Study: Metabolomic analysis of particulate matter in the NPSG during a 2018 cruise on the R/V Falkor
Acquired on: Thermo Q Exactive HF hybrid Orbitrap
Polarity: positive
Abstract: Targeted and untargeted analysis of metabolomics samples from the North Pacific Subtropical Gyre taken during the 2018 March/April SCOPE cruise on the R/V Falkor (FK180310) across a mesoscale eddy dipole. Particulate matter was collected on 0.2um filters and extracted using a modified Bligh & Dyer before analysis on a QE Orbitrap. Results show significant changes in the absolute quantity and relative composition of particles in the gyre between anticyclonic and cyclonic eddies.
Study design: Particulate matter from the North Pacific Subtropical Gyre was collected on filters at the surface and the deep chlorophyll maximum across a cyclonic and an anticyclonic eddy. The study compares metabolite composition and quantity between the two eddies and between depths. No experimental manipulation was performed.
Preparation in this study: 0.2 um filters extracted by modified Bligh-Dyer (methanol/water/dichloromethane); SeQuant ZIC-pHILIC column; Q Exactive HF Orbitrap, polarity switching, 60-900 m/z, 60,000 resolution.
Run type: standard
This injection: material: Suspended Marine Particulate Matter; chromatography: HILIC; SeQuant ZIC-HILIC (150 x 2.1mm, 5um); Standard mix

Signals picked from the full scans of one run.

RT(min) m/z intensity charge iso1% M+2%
9.11 60.082 8.3e4 - - -
9.11 260.953 8.0e4 - - -
9.11 227.309 5.3e4 - - -
9.11 143.011 5.1e4 - - -
9.11 83.039 4.2e4 - - -
9.11 244.155 4.2e4 - - -
9.12 232.941 7.7e4 - - -
9.12 84.045 4.7e4 - - -
9.12 178.123 4.4e4 - - -
9.12 136.087 4.1e4 - - -
9.14 236.971 1.1e5 - - -
9.14 126.103 4.1e4 - - -
9.15 145.663 8.1e4 - - -
9.15 146.575 7.3e4 - - -
9.15 100.040 6.4e4 - - -
9.15 113.071 5.5e4 - - -
9.15 113.108 5.4e4 - - -
9.15 60.058 4.7e4 - - -
9.17 310.310 5.8e4 - - -
9.18 149.082 4.4e4 - - -
9.23 112.051 4.3e4 - - -
9.23 243.022 4.2e4 - - -
9.24 260.149 4.6e4 - - -
9.24 392.228 4.1e4 - - -
9.26 161.033 7.3e4 - - -
9.27 136.022 4.2e4 - - -
9.29 259.129 1.5e5 - - -
9.29 228.123 4.2e4 - - -
9.30 189.076 2.1e5 - - -
9.30 429.563 9.4e4 - - -
9.30 836.148 9.3e4 - - -
9.30 353.910 4.1e4 - - -
9.32 294.885 1.1e5 - - -
9.32 148.097 7.0e4 - - -
9.32 139.123 5.0e4 - - -
9.32 100.981 4.1e4 - - -
9.33 858.117 4.9e4 - - -
9.33 85.077 3.9e4 - - -
9.35 87.056 3.9e4 - - -
9.36 112.087 4.0e4 - - -
